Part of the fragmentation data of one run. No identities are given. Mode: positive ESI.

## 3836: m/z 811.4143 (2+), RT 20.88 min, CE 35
W (below 5%): 308.1885 667.0681 681.5966 727.6161 801.6965 994.5197 995.4666 1066.5043 | M (5-25%): 666.1249 679.8168 722.7546 737.5019 788.1367 789.0214 793.6116 1065.5000 1164.5062 1165.5459 1221.6672 1222.6282 | S (25-60%): 680.5078 | Vs (above 60% of base peak): 736.6364

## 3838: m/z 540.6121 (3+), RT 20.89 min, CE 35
W (below 5%): 203.0166 379.2587 412.1025 467.2921 521.8748 | M (5-25%): 406.4157 459.7385 461.2319 465.0607 493.0429 526.3622 529.7773 538.7056 736.5760 | S (25-60%): 423.3606 451.5414 523.3977 | Vs (above 60% of base peak): 491.2463

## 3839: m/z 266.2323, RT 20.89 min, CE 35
W (below 5%): 175.0684 191.8027 195.0945 196.9265 203.1863 206.2174 222.9486 | M (5-25%): 166.0788 167.0842 174.0938 239.1484 248.1364 249.2084 | S (25-60%): 202.0414 251.0532 | Vs (above 60% of base peak): 238.0068

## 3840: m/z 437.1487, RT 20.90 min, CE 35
Vs (above 60% of base peak): 308.1270

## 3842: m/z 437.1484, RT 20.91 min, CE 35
W (below 5%): 179.0651 | Vs (above 60% of base peak): 308.0444

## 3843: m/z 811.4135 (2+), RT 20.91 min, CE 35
W (below 5%): 727.6927 728.4643 793.1448 801.7668 994.3879 995.5311 1065.3967 1166.5432 1221.5687 | M (5-25%): 666.2331 680.9775 722.7859 787.8317 788.5068 793.9684 1066.4417 1164.5686 1165.6125 1222.5243 | S (25-60%): 680.1779 737.4986 | Vs (above 60% of base peak): 736.7081

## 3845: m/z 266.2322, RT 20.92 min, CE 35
W (below 5%): 167.0974 188.1175 203.1679 231.2597 239.1142 | M (5-25%): 166.0756 174.0856 223.0100 225.1448 248.2295 249.0829 250.1226 | S (25-60%): 202.1179 250.9922 | Vs (above 60% of base peak): 238.0419

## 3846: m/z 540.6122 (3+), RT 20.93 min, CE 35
M (5-25%): 377.7268 416.1038 471.4631 484.0159 496.0048 505.1524 512.1639 512.9954 878.7057 | S (25-60%): 335.7406 427.7595 521.9583 680.3530 | Vs (above 60% of base peak): 525.3607 736.4225

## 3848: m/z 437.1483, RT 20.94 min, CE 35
Vs (above 60% of base peak): 308.1223

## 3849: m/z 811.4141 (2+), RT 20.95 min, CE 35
W (below 5%): 439.1391 727.6856 994.4399 995.4761 1066.6038 1166.6506 | M (5-25%): 666.1681 681.0004 722.7045 737.5344 787.8752 788.5522 793.2444 794.2044 801.7535 1065.5150 1164.4824 1165.5688 1221.5087 1222.4982 | S (25-60%): 680.1031 | Vs (above 60% of base peak): 736.6682

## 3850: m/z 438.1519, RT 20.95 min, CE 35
Vs (above 60% of base peak): 308.0875 309.0881

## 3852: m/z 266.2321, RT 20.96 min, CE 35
W (below 5%): 138.1227 168.1022 191.8254 193.1707 195.2211 223.0273 225.1729 263.7031 | M (5-25%): 166.0878 167.1576 174.0966 203.0392 239.1584 248.3145 249.1586 249.9581 | S (25-60%): 202.0433 251.0007 | Vs (above 60% of base peak): 238.0262

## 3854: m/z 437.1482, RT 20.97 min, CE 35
Vs (above 60% of base peak): 308.1089

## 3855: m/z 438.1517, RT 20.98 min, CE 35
Vs (above 60% of base peak): 308.1053 309.1144

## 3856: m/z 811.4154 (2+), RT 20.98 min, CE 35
W (below 5%): 666.9493 723.6011 727.6768 789.0308 801.7780 994.5982 1221.4922 | M (5-25%): 666.2061 680.9458 722.7350 737.4542 788.2178 793.1633 793.9511 1065.5028 1066.4286 1164.5293 1165.5669 1166.7043 1222.5566 | S (25-60%): 680.1393 | Vs (above 60% of base peak): 736.6920

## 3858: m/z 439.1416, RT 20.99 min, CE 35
M (5-25%): 308.0780 309.0576 | Vs (above 60% of base peak): 310.0526

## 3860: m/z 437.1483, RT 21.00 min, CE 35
W (below 5%): 179.0844 | Vs (above 60% of base peak): 308.0577

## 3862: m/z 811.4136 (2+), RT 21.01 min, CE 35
W (below 5%): 308.2255 667.0970 723.4695 789.1190 792.8260 994.4169 | M (5-25%): 666.1156 722.6536 727.7873 793.6320 801.6894 1065.4667 1066.5544 1164.5531 1165.5720 1221.6069 1222.6436 | S (25-60%): 679.7438 680.4549 788.1777 | Vs (above 60% of base peak): 736.2984 736.9875

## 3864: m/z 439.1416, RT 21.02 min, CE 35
W (below 5%): 181.0295 | M (5-25%): 308.0637 | S (25-60%): 309.2518 | Vs (above 60% of base peak): 310.0956

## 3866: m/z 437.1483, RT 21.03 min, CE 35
Vs (above 60% of base peak): 308.0777

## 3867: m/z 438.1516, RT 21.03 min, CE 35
Vs (above 60% of base peak): 308.1019 309.0989

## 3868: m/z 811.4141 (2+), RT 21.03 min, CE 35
W (below 5%): 671.4456 723.5112 789.0941 792.8150 994.4937 1066.4927 1166.5802 | M (5-25%): 666.0850 680.8663 722.6679 727.9617 737.4801 788.2156 793.6161 801.8154 1065.4768 1164.5624 1165.5585 1221.5999 1222.6544 | S (25-60%): 680.1071 | Vs (above 60% of base peak): 736.5649

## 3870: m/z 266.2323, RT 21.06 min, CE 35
W (below 5%): 167.0916 174.9735 195.1284 203.1747 221.7812 234.2980 235.2065 253.1310 | M (5-25%): 166.0187 174.0220 223.0239 225.1618 239.0531 248.1929 250.0542 | S (25-60%): 250.8891 | Vs (above 60% of base peak): 202.0314 237.9393

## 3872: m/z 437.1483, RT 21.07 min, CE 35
Vs (above 60% of base peak): 308.0430

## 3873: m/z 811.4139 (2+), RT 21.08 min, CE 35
W (below 5%): 308.2573 801.8945 994.4678 | M (5-25%): 665.8625 666.5035 722.6983 727.7745 737.9503 788.1494 789.0205 793.7535 1065.4944 1066.5005 1164.5565 1165.5862 1166.5422 1221.5515 1222.5686 | S (25-60%): 679.8353 680.5328 736.3204 | Vs (above 60% of base peak): 736.9842

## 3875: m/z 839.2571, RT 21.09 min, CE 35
W (below 5%): 515.3893 564.6238 583.5560 612.7067 694.8023 698.9689 805.4926 808.4967 | M (5-25%): 291.1180 309.0832 350.9538 681.0834 701.9882 707.8098 711.8845 751.4396 764.7046 765.7012 821.5287 826.5917 | Vs (above 60% of base peak): 369.1583 471.0214

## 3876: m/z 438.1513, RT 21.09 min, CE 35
Vs (above 60% of base peak): 308.0834 309.1511

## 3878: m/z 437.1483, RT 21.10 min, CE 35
Vs (above 60% of base peak): 308.0632

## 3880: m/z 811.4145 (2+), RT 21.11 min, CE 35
W (below 5%): 665.8422 681.4078 727.9164 738.1087 801.9235 1065.4661 1066.5626 1221.5383 1222.5635 | M (5-25%): 666.5468 679.8170 722.7050 737.4554 788.1643 788.9765 793.2603 794.1728 1164.5251 1165.5457 1166.5734 | S (25-60%): 680.5239 | Vs (above 60% of base peak): 736.7266

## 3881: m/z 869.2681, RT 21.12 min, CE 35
W (below 5%): 435.4847 446.1072 544.9836 671.0005 705.4049 707.4510 718.4982 804.3209 824.0896 830.3200 832.0308 | M (5-25%): 321.0365 351.1427 691.0087 706.8378 723.2511 823.3060 831.4213 850.6392 | S (25-60%): 339.1623 500.8546 | Vs (above 60% of base peak): 369.0385

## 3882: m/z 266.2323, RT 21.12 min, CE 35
W (below 5%): 138.0961 175.1380 203.0621 221.0310 223.0275 249.0929 | M (5-25%): 166.0531 167.0141 174.0523 222.0719 225.1283 239.0835 248.1930 250.1964 251.0292 | S (25-60%): 202.1228 | Vs (above 60% of base peak): 237.9917

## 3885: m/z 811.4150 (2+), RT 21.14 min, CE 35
W (below 5%): 722.3651 727.8675 994.5400 995.5507 1066.4517 1166.6338 1221.5825 | M (5-25%): 665.8364 666.4954 680.9958 723.0710 737.5724 788.1202 788.9811 793.5484 801.8251 1065.4890 1164.5186 1165.5051 1222.6062 | S (25-60%): 680.1052 | Vs (above 60% of base peak): 736.6484

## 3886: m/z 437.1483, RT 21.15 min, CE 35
Vs (above 60% of base peak): 308.1002

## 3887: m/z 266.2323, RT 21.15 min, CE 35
W (below 5%): 138.1606 195.1487 199.1931 203.0633 206.0706 220.1049 223.0432 248.1863 | M (5-25%): 166.1576 167.1370 174.0383 239.2678 249.1283 250.2111 | S (25-60%): 251.0794 | Vs (above 60% of base peak): 202.0876 237.9401

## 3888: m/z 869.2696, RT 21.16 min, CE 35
M (5-25%): 272.9375 321.2137 350.9750 402.8036 555.7394 568.9286 609.1978 631.3919 679.5527 689.3967 725.9518 748.2599 794.4792 832.5142 833.8765 848.0583 849.9360 850.9086 | S (25-60%): 339.0876 707.0363 | Vs (above 60% of base peak): 368.9856 500.8789

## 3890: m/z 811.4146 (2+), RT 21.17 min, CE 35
W (below 5%): 666.9345 681.4866 723.5122 793.1644 995.5762 1067.5328 1221.6030 1223.6707 | M (5-25%): 666.1861 722.8317 727.9932 737.5328 788.5524 793.9012 801.9734 1065.4855 1066.5448 1164.4741 1165.5559 1222.6396 | S (25-60%): 680.2982 | Vs (above 60% of base peak): 736.7277

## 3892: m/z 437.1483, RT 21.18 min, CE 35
Vs (above 60% of base peak): 308.0855

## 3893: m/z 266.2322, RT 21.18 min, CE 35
W (below 5%): 174.0513 203.2584 230.1809 | M (5-25%): 166.1196 167.1162 222.9136 248.2980 249.9621 | S (25-60%): 202.1436 249.0838 251.0205 | Vs (above 60% of base peak): 238.0083

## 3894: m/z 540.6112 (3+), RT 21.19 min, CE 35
M (5-25%): 195.1523 264.8749 | S (25-60%): 253.1845 328.0969 332.5665 341.2870 365.2297 369.2353 378.3282 399.1412 451.9120 472.2454 479.2676 496.4188 497.2404 505.9133 527.5392 591.5662 1193.6788 | Vs (above 60% of base peak): 447.0155 611.1535 736.4898

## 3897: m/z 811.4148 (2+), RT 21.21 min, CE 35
W (below 5%): 728.0316 792.9491 994.4260 995.4003 1066.6268 1166.5104 | M (5-25%): 666.1924 666.8536 680.9429 722.9217 737.5066 788.2369 789.0286 793.7088 801.8091 1065.5452 1164.5352 1165.5323 1221.6262 1222.6187 | S (25-60%): 680.1562 | Vs (above 60% of base peak): 736.7253

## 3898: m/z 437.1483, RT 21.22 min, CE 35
W (below 5%): 179.1155 | Vs (above 60% of base peak): 308.1242

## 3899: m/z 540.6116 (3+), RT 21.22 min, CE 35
M (5-25%): 330.1808 452.2915 469.6252 477.1279 1221.2902 | S (25-60%): 287.2623 364.2697 403.4378 454.0397 473.0796 476.1250 478.0374 481.2056 512.0356 517.8568 522.9119 525.0462 527.0750 | Vs (above 60% of base peak): 369.1881 484.8090 488.5295 522.2801

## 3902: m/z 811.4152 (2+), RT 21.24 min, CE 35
W (below 5%): 666.9977 723.4862 788.9738 994.4375 1166.5331 1222.5115 | M (5-25%): 666.1019 680.3838 681.0053 722.6882 728.0782 737.4799 788.1265 793.1400 801.8463 1065.4797 1066.5630 1164.5026 1165.5514 1221.4918 | S (25-60%): 679.7565 | Vs (above 60% of base peak): 736.5955

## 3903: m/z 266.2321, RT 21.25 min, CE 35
W (below 5%): 137.9892 203.1428 221.1167 222.8490 239.0848 | M (5-25%): 166.0315 167.0693 174.0463 248.1607 249.0943 250.0914 251.0402 | S (25-60%): 202.0267 | Vs (above 60% of base peak): 237.9551

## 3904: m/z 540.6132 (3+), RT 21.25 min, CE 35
W (below 5%): 378.2759 453.9384 | M (5-25%): 183.5344 205.0450 208.9129 289.9630 341.7341 364.3364 398.2792 497.2245 521.1920 558.7161 679.9059 | S (25-60%): 492.1663 511.1578 523.0346 525.0618 626.5587 736.8280 | Vs (above 60% of base peak): 485.6672

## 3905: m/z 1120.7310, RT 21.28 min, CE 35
M (5-25%): 534.0405 570.4205 643.0170 738.5887 739.5481 756.4453 778.4288 806.5101 826.6674 848.7985 864.6201 941.9314 1007.4799 1010.5802 1076.3607 1077.8525 1090.1262 | S (25-60%): 767.2685 878.0289 889.8109 1093.8325 | Vs (above 60% of base peak): 989.7590

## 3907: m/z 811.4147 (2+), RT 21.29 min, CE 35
W (below 5%): 665.8460 787.9011 995.4581 1221.5392 | M (5-25%): 666.4998 680.9587 722.7602 723.5198 728.1149 788.6750 793.2098 793.9471 801.9334 1065.5063 1066.5879 1164.5425 1165.5272 1166.6147 1222.5283 | S (25-60%): 680.2365 737.5129 | Vs (above 60% of base peak): 736.7255

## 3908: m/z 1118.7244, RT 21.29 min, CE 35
M (5-25%): 365.3565 393.7509 761.2693 1008.8909 1036.8129 1098.6936 | S (25-60%): 486.4743 598.5359 | Vs (above 60% of base peak): 762.2565

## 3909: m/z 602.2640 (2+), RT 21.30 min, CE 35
M (5-25%): 276.0742 389.1384 455.3651 571.0641 588.4399 593.4783 747.2921 913.3141 | S (25-60%): 292.1730 454.6947 503.3142 512.0605 580.3352 585.0330 594.1006 648.3171 799.3406 908.4185 | Vs (above 60% of base peak): 406.1705 579.6778 798.2242 912.2120

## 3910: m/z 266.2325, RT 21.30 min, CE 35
W (below 5%): 206.1120 221.0060 223.1412 235.1840 | M (5-25%): 166.0220 167.1573 174.0348 178.0803 224.9696 230.0697 249.1303 | S (25-60%): 250.8801 | Vs (above 60% of base peak): 202.0916 237.9839

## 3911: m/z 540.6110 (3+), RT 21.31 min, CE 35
W (below 5%): 198.1783 279.0672 310.3686 337.3110 425.2650 457.2267 469.7731 504.4749 522.5114 599.5063 738.6487 754.2242 1130.3844 1221.9014 | M (5-25%): 222.1672 341.2782 442.1409 459.8330 523.1909 | S (25-60%): 737.0405 | Vs (above 60% of base peak): 736.2858

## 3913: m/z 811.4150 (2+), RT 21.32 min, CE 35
W (below 5%): 667.0998 727.6561 728.7290 801.5920 994.4951 1166.5594 1221.5494 | M (5-25%): 666.1451 681.0014 722.7741 737.4782 787.8134 788.6047 793.2441 794.0714 1065.4260 1066.4984 1164.5586 1165.5723 1222.5325 | S (25-60%): 680.1128 | Vs (above 60% of base peak): 736.6630

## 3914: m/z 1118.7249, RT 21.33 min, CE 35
M (5-25%): 913.4843 | S (25-60%): 335.2905 650.6031 680.3727 760.5137 761.4291 966.6844 | Vs (above 60% of base peak): 877.7946 1104.1301

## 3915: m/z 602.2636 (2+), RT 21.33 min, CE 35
M (5-25%): 292.1670 388.2930 407.0678 511.6379 512.4356 571.2147 571.8518 585.1024 585.8774 729.2305 747.3570 913.2330 | S (25-60%): 454.8482 503.3054 593.7853 648.3227 799.2805 908.4173 912.2974 | Vs (above 60% of base peak): 406.2100 579.8621 798.2783

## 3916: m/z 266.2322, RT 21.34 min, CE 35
W (below 5%): 175.0367 195.0858 203.2073 220.1444 220.9933 221.8769 223.0505 230.0936 239.0520 | M (5-25%): 166.1751 167.1160 174.1113 178.0969 248.0761 | S (25-60%): 202.0138 249.1069 251.1038 | Vs (above 60% of base peak): 238.0415

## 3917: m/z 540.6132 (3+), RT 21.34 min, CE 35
M (5-25%): 183.8129 331.3134 343.2131 359.9976 499.3110 626.5306 | S (25-60%): 311.6584 325.4785 327.1724 399.0463 424.1439 497.3913 508.7010 523.2251 665.0840 736.4599 739.4373 | Vs (above 60% of base peak): 307.1912 341.1775 483.8987 496.7370 525.7325

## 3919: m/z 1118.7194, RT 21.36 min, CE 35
S (25-60%): 488.9460 600.2767 867.1666 | Vs (above 60% of base peak): 1052.9878

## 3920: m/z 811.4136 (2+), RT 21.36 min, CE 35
W (below 5%): 666.9650 789.0580 994.4275 995.4772 1166.5868 | M (5-25%): 666.1210 722.7034 727.6978 788.2166 793.0645 793.8488 801.6881 1065.4805 1066.4612 1164.5513 1165.5774 1221.5975 1222.5618 | S (25-60%): 679.8199 680.4748 | Vs (above 60% of base peak): 736.3356 737.0039

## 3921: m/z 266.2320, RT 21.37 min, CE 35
W (below 5%): 162.1334 194.9859 203.1328 210.1633 221.1316 225.1438 239.1631 248.2344 | M (5-25%): 166.1145 167.2126 174.1034 178.1192 249.1762 250.2755 | S (25-60%): 202.0975 251.1016 | Vs (above 60% of base peak): 238.0400

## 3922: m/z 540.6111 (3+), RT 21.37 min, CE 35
W (below 5%): 379.1410 436.2581 504.2490 | M (5-25%): 219.1935 227.2077 309.9822 331.2312 341.4144 353.1083 392.2301 403.5877 416.1453 509.0562 512.1868 530.7314 | S (25-60%): 679.8975 | Vs (above 60% of base peak): 736.5250

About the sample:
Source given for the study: Brassica oleracea var. capitata
Acquired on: LTQ-FT (Thermo Fisher Scientific)
Run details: tissue: leaf; organism: Brassica oleracea var. capitata; cultivar: Teruyoshi
Title: Comparison of leaf metabolites among cabbage varieties
